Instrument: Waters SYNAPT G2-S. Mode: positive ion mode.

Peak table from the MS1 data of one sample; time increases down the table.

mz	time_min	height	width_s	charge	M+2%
461.186	12.90	2.3e3	6	-	-
163.148	12.90	2.3e3	5	-	-
149.133	12.90	2.2e3	5	-	-
133.101	12.90	2.2e3	5	-	-
221.226	12.90	2.0e3	8	-	-
207.174	12.90	1.9e3	4	-	-
322.230	12.90	1.8e3	5	-	-
135.117	12.90	1.7e3	5	-	-
807.635	12.90	1.6e3	44	-	-
122.071	12.90	1.6e3	89	-	-
695.420	12.90	1.5e3	4	-	-
149.082	12.90	1.4e3	104	-	-
203.180	12.90	1.3e3	7	-	-
121.101	12.90	1.1e3	5	-	-
137.133	12.90	9.6e2	5	-	-
673.427	12.90	9.4e2	4	-	-
451.157	12.90	8.8e2	5	-	-
439.190	12.90	8.7e2	4	-	-
385.280	12.90	8.6e2	22	-	-
180.124	12.90	8.3e2	85	-	-
167.136	12.90	8.3e2	7	-	-
768.586	12.90	8.1e2	25	-	-
851.565	12.90	7.6e2	16	-	-
438.287	12.90	7.1e2	7	-	-
148.087	12.90	6.5e2	22	-	-
185.078	12.90	6.1e2	38	-	-
759.555	12.90	5.0e2	16	-	-
123.117	12.92	1.6e3	6	-	-
769.565	12.92	9.2e2	19	-	-
151.148	12.92	6.7e2	6	-	-
792.588	12.92	6.5e2	50	-	-
633.494	12.94	4.1e3	5	-	-
788.613	12.94	2.6e3	45	-	-
280.096	12.94	2.4e3	112	-	-
649.472	12.94	2.4e3	5	-	-
455.313	12.94	1.0e3	24	-	-
655.474	12.94	8.8e2	4	-	-
451.222	12.94	8.0e2	4	-	-
816.703	12.94	7.4e2	12	-	-
747.604	12.94	6.3e2	28	-	-
785.574	12.94	6.1e2	7	-	-
188.094	12.94	5.8e2	17	-	-
452.236	12.94	4.4e2	22	-	-
239.237	12.95	6.3e3	5	1	-
371.264	12.95	4.0e3	6	-	-
683.531	12.95	2.2e3	4	-	-
131.002	12.95	1.5e3	5	-	-
133.035	12.95	1.4e3	5	-	-
236.140	12.95	1.4e3	4	-	-
556.918	12.95	1.3e3	5	2	-
524.379	12.95	1.3e3	5	-	-
257.247	12.95	1.3e3	7	-	-
389.229	12.95	1.0e3	5	-	-
336.221	12.95	6.1e2	4	-	-
581.926	12.95	6.0e2	4	-	-
859.603	12.95	5.2e2	12	-	-
759.631	12.95	5.1e2	23	-	-
301.141	12.95	4.9e2	14	-	-
262.254	12.95	4.5e2	31	-	-
415.236	12.97	8.8e3	5	1	-
359.243	12.97	4.9e3	5	-	-
731.605	12.97	4.8e3	48	1	14
421.240	12.97	3.6e3	5	-	-
325.271	12.97	3.1e3	7	1	-
850.561	12.97	2.1e3	66	-	-
785.652	12.97	2.1e3	59	-	-
360.242	12.97	2.0e3	4	-	-
295.194	12.97	1.7e3	5	-	-
185.119	12.97	1.2e3	5	-	-
138.041	12.97	8.6e2	5	-	-
149.017	12.97	6.9e2	7	-	-
720.575	12.97	6.5e2	13	-	-
564.909	12.97	6.1e2	5	-	-
876.565	12.97	6.0e2	11	-	-
414.273	12.97	5.8e2	14	-	-
765.417	12.97	4.8e2	17	-	-
813.619	12.99	9.2e2	7	-	-
499.184	12.99	9.1e2	4	-	-
471.365	12.99	9.0e2	16	-	-
130.159	12.99	6.9e2	68	-	-
705.512	12.99	5.4e2	8	-	-
1159.687	13.00	5.2e2	29	-	-
204.124	13.00	4.8e2	11	-	-
721.506	13.02	9.4e2	6	-	-
167.986	13.02	4.5e2	21	-	-
101.026	13.02	4.4e2	12	-	-
457.349	13.04	2.6e3	12	-	-
319.195	13.04	9.3e2	6	-	-
800.555	13.04	6.5e2	17	-	-
111.092	13.06	2.2e3	110	-	-
677.481	13.06	1.1e3	5	-	-
851.625	13.06	7.3e2	10	-	-
748.584	13.06	4.9e2	9	-	-
809.608	13.07	2.1e3	8	-	-
369.351	13.07	1.4e3	95	-	-
766.572	13.07	5.0e2	24	-	-
425.281	13.07	4.5e2	17	-	-
811.627	13.09	5.6e3	27	-	-
633.455	13.09	2.0e3	4	1	-
171.149	13.09	8.6e2	141	-	-
123.092	13.09	4.8e2	10	-	-
552.401	13.11	5.0e3	5	1	-
153.114	13.11	2.4e3	110	-	-
574.384	13.11	1.5e3	5	1	-
348.275	13.11	9.9e2	8	-	-
826.573	13.11	5.2e2	10	-	-
384.275	13.11	5.2e2	14	-	-
125.108	13.11	4.8e2	35	-	-
833.611	13.12	3.3e3	34	-	-
589.428	13.12	2.2e3	6	1	-
299.294	13.12	1.6e3	10	-	-
835.601	13.12	1.3e3	22	-	-
323.226	13.12	7.4e2	10	-	-
759.569	13.12	7.2e2	34	-	-
398.841	13.12	6.7e2	35	-	-
794.604	13.12	5.6e2	16	-	-
282.221	13.12	4.6e2	8	-	-
876.560	13.12	4.6e2	10	-	-
331.263	13.14	2.1e3	6	-	-
389.302	13.14	1.1e3	8	1	-
339.288	13.14	7.2e2	7	-	-
856.580	13.14	6.7e2	40	1	-
170.096	13.14	5.9e2	20	-	-
217.111	13.14	5.6e2	8	-	-
368.423	13.14	4.9e2	11	-	-
802.687	13.14	4.4e2	10	-	-
545.402	13.16	2.6e3	6	-	-
194.140	13.16	1.1e3	50	-	-
437.298	13.16	9.1e2	9	-	-
250.178	13.16	9.0e2	8	-	-
743.559	13.16	5.0e2	33	-	-
215.125	13.16	4.6e2	5	-	-
788.632	13.19	1.9e3	6	-	-
430.296	13.19	1.1e3	7	-	-
165.114	13.19	1.0e3	57	-	-
457.270	13.19	5.4e2	24	-	-
573.433	13.19	5.0e2	24	-	-
501.376	13.20	5.4e3	5	1	-
251.238	13.20	2.1e3	7	-	-
578.419	13.20	1.2e3	7	-	-
233.226	13.20	7.8e2	6	-	-
385.781	13.20	5.4e2	6	-	-
457.349	13.22	6.6e3	5	1	-
329.233	13.22	2.7e3	6	1	-
289.252	13.22	2.1e3	4	-	-
351.227	13.22	1.9e3	4	-	-
345.210	13.22	1.3e3	4	-	-
271.242	13.22	1.1e3	4	-	-
814.626	13.22	7.9e2	10	-	-
425.295	13.22	7.7e2	21	-	-
427.335	13.22	6.7e2	10	-	-
413.324	13.24	5.8e3	5	1	-
809.587	13.24	2.6e3	10	-	-
178.118	13.24	1.0e3	39	-	-
809.649	13.24	9.6e2	9	-	-
392.341	13.24	9.0e2	10	-	-
391.341	13.24	8.8e2	4	-	-
365.106	13.24	7.2e2	38	-	-
182.191	13.24	5.7e2	53	-	-
494.566	13.24	5.2e2	4	-	-
809.612	13.26	2.4e3	19	-	-
140.068	13.26	9.1e2	9	-	-
900.570	13.26	9.1e2	54	-	-
114.103	13.26	5.6e2	79	-	-
369.298	13.27	2.4e3	6	-	-
824.557	13.27	1.2e3	41	-	-
112.087	13.27	1.1e3	72	-	-
426.318	13.27	6.6e2	6	-	-
249.158	13.27	5.2e2	7	-	-
302.079	13.27	4.9e2	50	-	-
358.304	13.27	4.6e2	20	-	-
788.613	13.29	2.2e3	19	-	-
768.578	13.29	7.0e2	9	-	-
124.964	13.29	5.5e2	49	-	-
797.588	13.31	5.7e2	10	-	-
833.586	13.32	3.8e3	25	-	-
140.119	13.32	6.6e2	81	-	-
825.578	13.32	5.6e2	8	-	-
848.556	13.34	2.6e3	56	1	-
327.289	13.34	1.4e3	8	-	-
399.347	13.34	1.3e3	73	-	-
150.103	13.34	1.0e3	95	-	-
167.129	13.34	9.2e2	46	-	-
188.094	13.34	5.2e2	31	-	-
149.023	13.36	7.9e2	31	-	-
413.266	13.38	5.2e3	10	1	-
640.588	13.38	1.8e3	6	1	-
151.098	13.38	1.7e3	109	-	-
758.567	13.38	1.5e3	40	-	-
138.103	13.38	1.2e3	38	-	-
393.295	13.38	1.1e3	9	-	-
264.269	13.38	8.5e2	51	-	-
429.240	13.38	7.3e2	9	-	-
181.109	13.38	4.7e2	23	-	-
835.636	13.39	1.8e3	7	-	-
814.687	13.39	1.5e3	38	-	-
175.097	13.39	7.8e2	55	-	-
176.094	13.39	6.2e2	70	-	-
872.575	13.39	4.4e2	10	-	-
155.129	13.41	3.4e3	109	-	-
